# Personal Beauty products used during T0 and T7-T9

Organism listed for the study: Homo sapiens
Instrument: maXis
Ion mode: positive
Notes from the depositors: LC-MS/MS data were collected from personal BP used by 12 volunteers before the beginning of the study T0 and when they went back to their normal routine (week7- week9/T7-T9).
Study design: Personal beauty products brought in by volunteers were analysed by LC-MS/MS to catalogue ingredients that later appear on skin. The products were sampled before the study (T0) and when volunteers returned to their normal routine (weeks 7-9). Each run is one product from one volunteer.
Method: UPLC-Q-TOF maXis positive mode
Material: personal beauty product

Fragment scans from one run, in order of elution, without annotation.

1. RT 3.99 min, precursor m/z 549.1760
129.117 (6), 138.941 (4), 148.985 (8), 166.159 (8), 168.104 (8), 237.102 (5), 275.092 (9), 276.087 (9), 276.956 (12), 277.084 (5), 278.100 (8), 278.949 (7), 283.781 (10), 293.171 (8), 297.074 (100), 297.123 (7), 298.079 (25), 299.007 (4), 299.072 (7), 299.124 (6), 299.822 (3), 301.922 (7), 308.975 (7), 309.688 (7), 315.085 (6), 327.003 (9), 327.104 (7), 329.023 (8), 338.115 (4), 350.933 (4), 366.057 (7), 403.070 (7), 430.977 (6), 526.975 (8), 529.166 (12), 531.177 (5)

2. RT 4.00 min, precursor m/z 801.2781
163.843 (14), 166.944 (13), 257.188 (7), 275.093 (14), 278.956 (10), 281.095 (8), 295.039 (9), 297.073 (100), 297.122 (7), 297.719 (8), 298.076 (31), 310.956 (9), 311.981 (10), 314.972 (11), 315.080 (9), 316.962 (10), 368.991 (7), 403.066 (18), 404.069 (9), 405.052 (8), 419.051 (11), 421.051 (9), 435.068 (8), 439.054 (9), 529.166 (8), 529.196 (8), 544.160 (12), 545.161 (16), 546.177 (11), 547.153 (9), 549.034 (9), 549.170 (29), 550.168 (14), 550.395 (12), 566.163 (7), 778.549 (9)

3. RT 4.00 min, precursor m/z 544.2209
104.048 (4), 127.108 (4), 146.052 (4), 148.988 (42), 149.992 (4), 166.982 (5), 167.002 (7), 183.072 (4), 185.114 (4), 190.075 (4), 201.902 (5), 219.091 (5), 270.138 (9), 275.093 (100), 276.094 (10), 277.082 (4), 278.095 (6), 290.947 (4), 292.119 (5), 293.110 (5), 296.215 (5), 308.965 (6), 309.063 (7), 309.961 (4), 327.078 (7), 328.087 (4), 359.043 (4), 416.029 (4), 417.052 (9), 419.055 (4), 435.064 (19), 436.152 (4), 438.062 (4), 498.488 (4), 498.998 (4), 509.992 (4)

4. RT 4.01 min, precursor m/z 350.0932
103.908 (3), 183.070 (30), 183.214 (8), 199.042 (11), 201.079 (24), 219.086 (11), 220.093 (10), 237.098 (42), 238.105 (5), 248.903 (11), 264.877 (8), 274.100 (12), 291.061 (13), 308.067 (7), 309.065 (61), 309.192 (10), 318.078 (12), 319.157 (11), 323.755 (11), 327.079 (100), 327.123 (12), 327.216 (3), 328.082 (9), 328.093 (9), 330.334 (3), 338.718 (9), 343.820 (2), 344.690 (14), 345.084 (13), 345.831 (9), 346.087 (7), 347.087 (12), 348.053 (9), 350.094 (8)

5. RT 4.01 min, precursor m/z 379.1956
109.104 (56), 127.112 (100), 149.081 (48), 183.066 (39), 216.124 (5), 219.094 (36), 220.087 (54), 232.073 (30), 237.100 (36), 250.080 (15), 254.035 (12), 318.191 (5), 326.964 (54), 327.076 (22), 329.088 (39), 331.065 (42), 332.076 (39), 333.289 (15), 341.090 (39), 345.037 (26), 346.090 (30), 346.179 (12), 365.289 (41), 379.196 (46)

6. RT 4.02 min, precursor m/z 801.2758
253.244 (20), 275.091 (17), 276.964 (34), 277.095 (30), 294.176 (18), 297.073 (100), 298.075 (53), 299.072 (38), 299.743 (15), 308.958 (12), 309.061 (27), 315.096 (29), 328.973 (22), 377.827 (21), 419.051 (18), 421.043 (26), 421.072 (21), 432.985 (18), 437.057 (22), 439.059 (32), 489.852 (15), 527.167 (18), 527.263 (13), 529.177 (43), 530.207 (19), 533.163 (18), 545.142 (16), 546.419 (22), 547.126 (29), 549.171 (47), 549.290 (21), 550.171 (25), 552.192 (24), 561.160 (17), 561.207 (28), 739.064 (24)

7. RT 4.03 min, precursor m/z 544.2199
127.108 (25), 144.180 (27), 148.987 (44), 157.087 (28), 164.954 (22), 167.003 (17), 201.089 (36), 205.089 (23), 228.197 (21), 229.927 (22), 243.150 (31), 259.162 (21), 275.096 (100), 276.095 (22), 277.090 (22), 290.963 (21), 292.943 (22), 293.175 (17), 294.180 (27), 297.073 (21), 308.958 (22), 310.963 (16), 327.072 (22), 368.156 (16), 375.793 (20), 377.059 (19), 418.059 (18), 419.064 (19), 451.476 (21), 454.938 (21), 498.484 (26), 498.572 (33), 519.001 (21), 525.211 (36), 537.128 (16), 541.241 (20)

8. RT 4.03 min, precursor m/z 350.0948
96.975 (26), 151.102 (37), 175.128 (27), 179.078 (34), 181.124 (21), 183.066 (73), 201.083 (36), 217.025 (24), 219.090 (83), 221.783 (13), 227.192 (20), 232.145 (23), 234.210 (30), 237.097 (100), 238.099 (23), 244.308 (25), 255.956 (29), 257.137 (21), 291.055 (25), 292.066 (29), 300.915 (30), 307.056 (16), 309.068 (59), 310.063 (19), 327.079 (92), 327.191 (25), 328.080 (17), 329.069 (29), 332.078 (19), 333.300 (26), 343.050 (21), 345.093 (60), 346.083 (13), 347.075 (30), 348.042 (26), 350.090 (15)

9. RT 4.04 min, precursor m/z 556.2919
144.029 (20), 201.080 (21), 224.167 (15), 228.910 (19), 231.204 (14), 246.762 (19), 246.790 (28), 248.063 (9), 270.136 (100), 270.223 (9), 271.142 (20), 272.137 (24), 272.234 (19), 283.142 (25), 297.084 (18), 297.246 (25), 300.105 (24), 303.943 (27), 308.958 (24), 309.063 (25), 324.940 (17), 326.968 (21), 339.096 (24), 342.045 (21), 351.340 (13), 357.042 (17), 371.129 (23), 394.065 (19), 425.153 (25), 435.063 (18), 451.053 (14), 459.043 (22), 496.355 (8), 499.430 (13), 539.010 (18), 543.148 (20)

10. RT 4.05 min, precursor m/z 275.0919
83.053 (16), 107.068 (12), 140.070 (14), 148.988 (100), 149.992 (11), 150.990 (10), 151.022 (3), 157.048 (18), 157.074 (3), 160.864 (5), 172.147 (14), 174.870 (2), 175.102 (3), 183.190 (4), 187.837 (10), 189.122 (12), 199.062 (14), 203.084 (6), 213.078 (14), 214.904 (9), 227.184 (9), 229.084 (11), 229.997 (9), 231.111 (17), 232.039 (9), 243.175 (6), 244.164 (15), 256.195 (6), 258.990 (9), 273.192 (17), 275.091 (22)

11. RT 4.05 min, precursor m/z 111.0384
87.001 (32), 88.021 (95), 93.038 (45), 94.026 (59), 99.016 (100)

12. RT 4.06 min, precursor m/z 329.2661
80.950 (35), 96.090 (30), 113.098 (34), 141.122 (42), 199.129 (39), 199.170 (100), 199.194 (47), 217.174 (27), 237.098 (55), 269.094 (29), 270.135 (21), 271.025 (38), 281.182 (27), 293.185 (26), 303.008 (25), 307.172 (26), 311.076 (27), 315.082 (34), 315.118 (29), 318.068 (38), 327.076 (23), 327.166 (21)

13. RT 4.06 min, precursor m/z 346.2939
189.114 (20), 199.169 (100), 221.094 (13), 227.151 (18), 258.162 (23), 261.131 (21), 263.995 (26), 282.881 (19), 285.176 (25), 302.140 (20), 317.944 (5), 322.151 (19), 322.193 (19), 327.094 (31), 343.046 (15)

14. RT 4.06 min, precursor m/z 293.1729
107.066 (17), 108.913 (43), 109.056 (8), 157.049 (66), 161.058 (42), 162.981 (13), 169.215 (12), 179.065 (32), 190.184 (6), 203.096 (100), 203.175 (11), 205.041 (27), 207.059 (32), 208.207 (16), 214.913 (41), 218.041 (27), 231.087 (28), 231.111 (39), 273.199 (24), 273.294 (9), 274.097 (15), 275.263 (27), 276.921 (35), 277.126 (24), 283.132 (37), 293.174 (32)

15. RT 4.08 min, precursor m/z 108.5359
87.006 (80), 89.511 (43), 96.007 (51), 97.516 (55), 98.012 (42), 98.512 (100), 98.583 (20), 102.776 (5)

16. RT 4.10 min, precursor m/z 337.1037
145.105 (27), 189.125 (27), 245.023 (34), 254.032 (18), 261.102 (24), 297.075 (25), 313.095 (27), 313.204 (27), 314.134 (21), 314.197 (25), 319.271 (28), 335.234 (20), 337.103 (100)

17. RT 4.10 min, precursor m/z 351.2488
121.102 (23), 129.984 (20), 156.027 (10), 201.080 (28), 221.233 (12), 222.091 (33), 237.106 (25), 240.257 (7), 271.083 (20), 275.151 (16), 286.702 (11), 291.065 (32), 293.175 (32), 294.166 (24), 296.092 (9), 299.048 (20), 309.066 (19), 324.038 (29), 327.075 (37), 327.158 (26), 328.080 (48), 333.108 (18), 334.306 (16), 345.074 (16), 351.248 (100)

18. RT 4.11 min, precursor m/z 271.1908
111.080 (25), 123.116 (25), 139.110 (7), 140.110 (33), 149.132 (31), 169.021 (48), 191.060 (32), 227.028 (35), 230.214 (30), 230.893 (21), 240.143 (17), 247.162 (31), 248.229 (36), 253.180 (27), 255.165 (32), 271.189 (100)

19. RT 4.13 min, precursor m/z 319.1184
90.063 (10), 97.941 (10), 152.099 (10), 171.138 (36), 172.142 (7), 191.770 (11), 193.015 (100), 193.209 (3), 193.798 (5), 194.016 (9), 195.021 (6), 200.928 (3), 205.132 (12), 209.799 (7), 271.087 (6), 285.173 (8), 291.058 (7), 295.084 (8), 316.796 (4), 319.120 (45)

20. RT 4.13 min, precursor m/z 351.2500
140.068 (46), 173.090 (20), 179.070 (28), 183.064 (17), 208.976 (55), 219.097 (25), 219.162 (14), 220.096 (25), 226.992 (14), 237.097 (18), 245.004 (29), 293.178 (23), 293.212 (20), 298.166 (30), 300.915 (21), 309.070 (30), 327.079 (53), 327.115 (18), 329.074 (31), 331.220 (25), 344.251 (23), 345.085 (25), 351.249 (100)

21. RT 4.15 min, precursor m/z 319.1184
87.047 (10), 127.898 (7), 128.114 (6), 171.048 (9), 171.136 (19), 172.136 (10), 173.171 (13), 183.177 (11), 193.014 (73), 193.049 (12), 195.029 (12), 198.081 (12), 225.978 (10), 228.173 (3), 265.075 (9), 273.035 (9), 276.928 (12), 283.862 (4), 284.904 (11), 299.004 (12), 299.134 (6), 319.119 (100)

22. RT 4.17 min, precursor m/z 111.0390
87.007 (54), 90.004 (64), 97.027 (92), 99.012 (100), 100.012 (40), 106.034 (68), 106.073 (24), 108.015 (56)

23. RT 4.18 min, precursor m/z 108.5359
87.003 (27), 96.009 (19), 98.467 (11), 98.513 (100), 98.710 (4), 106.514 (24), 108.534 (21)

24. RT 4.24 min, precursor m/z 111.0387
79.017 (40), 87.003 (35), 88.023 (100), 96.008 (47), 98.927 (16), 99.012 (47), 100.033 (43), 101.000 (30), 101.096 (9), 104.074 (20)

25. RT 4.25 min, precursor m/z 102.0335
79.139 (18), 81.520 (50), 84.958 (36), 88.023 (75), 90.528 (53), 97.026 (100), 99.531 (92)

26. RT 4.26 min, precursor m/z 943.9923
281.059 (18), 316.011 (13), 332.067 (7), 350.878 (14), 351.236 (19), 390.966 (18), 393.987 (16), 396.006 (12), 414.818 (15), 422.105 (9), 512.100 (24), 516.175 (13), 529.924 (7), 581.210 (8), 583.004 (19), 607.061 (19), 614.721 (4), 653.021 (15), 676.946 (22), 710.990 (22), 713.154 (15), 742.219 (16), 749.124 (11), 752.174 (11), 761.302 (15), 765.009 (15), 796.088 (12), 796.644 (11), 803.690 (14), 806.025 (18), 814.042 (20), 829.080 (20), 890.873 (7), 940.242 (12), 943.992 (100)

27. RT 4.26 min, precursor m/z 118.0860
76.972 (18), 118.086 (100)

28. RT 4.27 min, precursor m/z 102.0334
79.016 (47), 88.023 (100), 97.029 (25), 100.031 (22)

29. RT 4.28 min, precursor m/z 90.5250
79.015 (35), 81.181 (23), 88.022 (100)

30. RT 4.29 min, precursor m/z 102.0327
79.018 (100), 80.019 (41), 88.022 (82), 90.040 (13), 99.906 (7), 100.029 (31)

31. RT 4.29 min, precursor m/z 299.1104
123.116 (20), 138.049 (15), 163.108 (15), 166.805 (9), 169.160 (7), 176.119 (12), 189.130 (14), 189.155 (15), 207.242 (12), 219.902 (9), 239.143 (14), 257.140 (13), 257.245 (18), 260.220 (18), 275.058 (14), 275.091 (15), 276.154 (14), 280.189 (17), 281.149 (8), 281.989 (18), 296.062 (5), 297.133 (12), 297.235 (13), 299.114 (100)

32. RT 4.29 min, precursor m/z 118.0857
110.320 (6), 118.086 (100)

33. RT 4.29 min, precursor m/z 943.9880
129.047 (35), 133.946 (5), 157.079 (35), 337.852 (28), 362.063 (31), 390.015 (36), 391.355 (9), 421.203 (27), 431.143 (23), 464.837 (27), 482.943 (46), 496.085 (45), 544.924 (52), 551.329 (32), 585.008 (17), 586.013 (27), 611.285 (37), 637.799 (13), 646.216 (8), 652.996 (14), 654.597 (30), 673.191 (12), 713.600 (15), 716.183 (29), 724.025 (29), 770.004 (48), 790.215 (13), 851.873 (21), 855.172 (19), 889.917 (13), 931.138 (10), 940.986 (35), 943.987 (100)

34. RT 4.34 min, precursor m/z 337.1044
138.047 (26), 142.084 (35), 157.087 (31), 209.086 (6), 257.141 (20), 273.107 (23), 273.222 (28), 275.151 (23), 282.216 (41), 283.122 (27), 308.888 (28), 316.874 (17), 335.219 (20), 337.104 (100)

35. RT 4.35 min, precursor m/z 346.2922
114.096 (26), 157.084 (14), 161.040 (26), 189.046 (15), 199.168 (100), 200.171 (28), 203.144 (29), 209.776 (7), 230.136 (28), 245.066 (25), 262.898 (14), 281.219 (31), 284.871 (17), 298.942 (17), 303.192 (12), 306.096 (21), 311.055 (5), 318.965 (6), 329.284 (18)

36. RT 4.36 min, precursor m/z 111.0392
74.974 (50), 87.002 (73), 88.022 (70), 97.029 (100), 98.982 (12), 99.006 (68), 99.028 (28), 100.031 (62)

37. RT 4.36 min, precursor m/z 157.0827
97.055 (31), 106.990 (28), 113.026 (43), 121.908 (12), 142.991 (37), 148.046 (33), 157.085 (100)

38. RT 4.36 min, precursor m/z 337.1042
111.036 (32), 114.089 (43), 151.102 (29), 182.038 (19), 224.134 (23), 236.136 (25), 263.972 (19), 279.215 (21), 287.113 (20), 294.173 (29), 309.140 (27), 314.148 (23), 317.097 (20), 337.100 (100)

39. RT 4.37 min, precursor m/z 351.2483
80.946 (32), 84.997 (53), 201.072 (17), 202.928 (32), 227.138 (26), 237.106 (34), 259.047 (50), 285.163 (38), 290.146 (32), 299.059 (31), 309.045 (22), 311.233 (26), 312.051 (39), 312.325 (56), 313.144 (32), 351.251 (100)

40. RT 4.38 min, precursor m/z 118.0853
80.996 (16), 118.087 (100)
